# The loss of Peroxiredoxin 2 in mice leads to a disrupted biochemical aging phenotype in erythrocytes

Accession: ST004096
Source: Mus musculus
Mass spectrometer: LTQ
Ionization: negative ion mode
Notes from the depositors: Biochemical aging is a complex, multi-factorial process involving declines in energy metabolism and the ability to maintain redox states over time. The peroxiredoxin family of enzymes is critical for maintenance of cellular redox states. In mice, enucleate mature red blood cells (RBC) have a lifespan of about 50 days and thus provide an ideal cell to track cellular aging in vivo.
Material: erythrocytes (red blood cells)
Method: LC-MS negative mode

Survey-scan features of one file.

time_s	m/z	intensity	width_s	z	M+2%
366	414.5	7.8e3	5	-	-
366	599.3	7.5e3	2	-	-
366	438.5	6.8e3	2	-	-
366	391.3	5.6e3	10	-	-
366	369.2	4.9e3	3	-	-
366	693.1	3.6e3	5	-	-
366	511.2	2.9e3	4	-	-
366	464.5	1.0e4	11	-	-
366	265.3	7.6e3	8	-	-
366	565.6	7.2e3	12	-	-
366	751.5	7.1e3	14	-	-
366	380.8	6.6e3	3	-	-
366	864.2	5.5e3	4	-	-
366	869.1	5.3e3	3	-	-
366	246.2	4.7e3	18	-	-
366	117.2	1.4e4	29	-	-
366	100.3	1.2e4	9	-	-
366	397.0	1.2e4	3	-	-
366	592.7	1.1e4	4	-	-
366	872.3	1.0e4	9	-	-
366	637.8	7.6e3	14	-	-
366	154.2	7.1e3	4	-	-
366	310.4	7.0e3	14	-	-
366	237.2	6.9e3	6	-	-
366	266.4	6.0e3	5	-	-
366	726.7	5.4e3	1	-	-
366	779.7	5.1e3	5	-	-
366	842.2	4.8e3	2	-	-
366	612.5	4.3e3	4	-	-
366	607.8	3.5e3	11	-	-
366	945.9	3.4e3	3	-	-
366	387.9	3.3e3	2	-	-
366	290.1	3.2e3	5	-	-
367	372.4	1.4e4	4	-	-
367	328.8	1.4e4	4	-	-
367	302.2	7.6e3	11	-	-
367	426.8	6.6e3	5	-	-
367	429.1	6.3e3	4	-	-
367	412.5	6.1e3	6	-	-
367	428.1	5.8e3	4	-	-
367	703.9	5.0e3	3	-	-
367	651.8	4.3e3	7	-	-
367	694.7	4.2e3	6	-	-
367	236.8	3.5e3	2	-	-
367	500.8	1.9e3	3	-	-
367	104.2	1.5e4	54	-	-
367	209.1	1.4e4	31	-	-
367	882.1	8.5e3	4	-	-
367	863.0	8.3e3	4	-	-
367	351.4	8.1e3	9	-	-
367	322.9	5.0e3	5	-	-
367	805.4	4.8e3	5	-	-
367	386.2	4.4e3	2	-	-
367	462.6	2.7e3	4	-	-
368	399.2	1.3e4	10	-	-
368	475.4	8.2e3	6	-	-
368	374.5	6.2e3	2	-	-
368	425.5	6.1e3	3	-	-
368	439.3	5.7e3	5	-	-
368	843.3	4.8e3	6	-	-
368	376.3	4.0e3	7	-	-
368	716.1	3.7e3	3	-	-
368	876.6	1.6e4	36	-	-
368	884.0	1.5e4	14	-	-
368	505.3	9.0e3	2	-	-
368	870.8	7.7e3	3	-	-
368	384.9	6.9e3	4	-	-
368	903.8	6.3e3	5	1	-
368	426.3	6.2e3	2	-	-
368	707.9	6.2e3	2	-	-
368	583.8	6.2e3	3	-	-
368	907.8	4.2e3	4	-	-
368	455.6	3.9e3	4	-	-
368	292.3	3.9e3	2	-	-
368	110.2	3.9e3	7	-	-
368	765.2	3.5e3	2	-	-
368	894.2	3.4e3	4	-	-
368	492.2	3.3e3	2	-	-
368	693.6	2.4e3	4	-	-
368	264.3	9.7e3	13	-	-
368	354.9	9.2e3	4	-	-
368	408.0	7.3e3	4	-	-
368	360.3	6.4e3	5	-	-
368	460.5	6.0e3	7	-	-
368	593.6	5.2e3	8	-	-
368	463.2	5.1e3	3	-	-
368	806.4	4.8e3	5	-	-
368	437.5	4.5e3	4	-	-
368	823.6	4.4e3	7	-	-
368	378.4	3.0e3	7	-	-
368	909.2	3.0e3	4	-	-
369	836.4	1.5e4	8	-	-
369	887.1	1.5e4	9	-	-
369	120.1	1.4e4	48	-	-
369	660.7	1.1e4	6	-	-
369	691.5	8.0e3	11	-	-
369	856.4	6.9e3	4	-	-
369	710.3	5.9e3	8	-	-
369	889.2	5.9e3	10	-	-
369	701.7	5.0e3	9	-	-
369	140.2	4.5e3	13	-	-
369	477.5	4.3e3	8	-	-
369	479.6	4.2e3	2	-	-
369	524.7	3.1e3	4	-	-
369	929.7	2.5e3	4	-	-
369	722.3	1.5e4	6	1	-
369	506.7	1.2e4	5	-	-
369	474.4	6.8e3	4	-	-
369	468.4	4.7e3	3	-	-
369	535.6	3.7e3	9	-	-
369	868.9	7.6e3	4	-	-
369	664.0	5.5e3	4	-	-
369	294.4	5.3e3	5	-	-
369	782.5	4.8e3	5	-	-
369	463.6	4.2e3	7	-	-
369	738.5	3.9e3	8	-	-
369	488.3	3.3e3	6	-	-
370	299.3	1.3e4	11	-	-
370	178.2	1.2e4	17	-	-
370	505.7	1.2e4	5	-	-
370	854.1	8.0e3	9	-	-
370	341.3	7.3e3	5	-	-
370	258.5	6.9e3	6	-	-
370	700.6	6.1e3	11	-	-
370	315.3	5.9e3	5	-	-
370	306.4	3.0e3	3	-	-
370	490.7	2.5e3	10	-	-
370	373.8	1.4e4	4	-	-
370	268.6	9.3e3	3	-	-
370	441.4	8.5e3	3	-	-
370	355.2	6.7e3	5	-	-
370	644.6	6.2e3	9	-	-
370	913.7	5.5e3	4	-	-
370	275.1	5.4e3	4	-	-
370	369.4	4.8e3	4	-	-
370	541.6	3.6e3	4	-	-
370	838.8	3.1e3	3	-	-
371	226.2	7.9e3	18	-	-
371	386.5	6.5e3	3	-	-
371	901.7	6.3e3	6	-	-
371	689.8	6.2e3	7	-	-
371	328.2	5.2e3	2	-	-
371	688.8	5.0e3	4	-	-
371	401.9	4.8e3	2	-	-
371	457.5	4.2e3	5	-	-
371	323.5	3.7e3	6	-	-
371	390.2	3.1e3	2	-	-
371	456.2	3.0e3	4	-	-
371	193.2	8.0e3	3	-	-
371	359.1	7.2e3	2	-	-
371	414.1	5.8e3	2	-	-
371	720.5	5.0e3	15	-	-
371	865.7	4.6e3	3	-	-
371	394.0	4.0e3	4	-	-
371	350.6	3.7e3	2	-	-
371	775.6	2.6e3	4	-	-
371	289.1	2.2e3	3	-	-
372	176.1	9.1e3	6	-	-
372	296.4	8.5e3	6	-	-
372	431.4	6.6e3	4	-	-
372	842.2	5.4e3	4	-	-
372	308.4	5.1e3	5	-	-
372	393.3	4.7e3	2	-	-
372	536.8	4.3e3	7	-	-
372	374.4	4.2e3	3	-	-
372	368.5	4.0e3	4	-	-
372	472.0	3.9e3	3	-	-
372	752.5	3.8e3	8	-	-
372	432.4	3.5e3	8	-	-
372	674.9	3.3e3	4	-	-
372	845.4	1.6e4	8	-	-
372	847.1	1.3e4	3	-	-
372	867.2	1.1e4	6	-	-
372	338.7	1.0e4	5	-	-
372	326.6	9.5e3	11	-	-
372	188.2	6.6e3	8	-	-
372	370.4	6.3e3	5	-	-
372	218.3	5.9e3	6	-	-
372	334.5	5.8e3	6	-	-
372	645.9	5.7e3	2	-	-
372	352.5	5.4e3	8	-	-
372	692.6	5.3e3	4	-	-
372	552.5	4.9e3	3	-	-
372	582.6	4.8e3	7	-	-
372	735.0	4.5e3	7	-	-
372	482.3	4.5e3	7	-	-
372	290.4	4.2e3	9	-	-
372	666.7	4.0e3	6	-	-
372	850.4	3.5e3	9	-	-
372	553.5	3.4e3	2	-	-
372	504.5	3.3e3	5	-	-
372	383.4	3.2e3	5	-	-
372	361.1	2.9e3	4	-	-
372	455.3	2.8e3	8	-	-
372	621.8	2.8e3	8	-	-
372	449.6	2.7e3	3	-	-
372	624.8	2.3e3	4	-	-
372	915.5	1.1e4	4	1	-
372	792.5	9.9e3	8	-	-
372	611.6	9.3e3	5	-	-
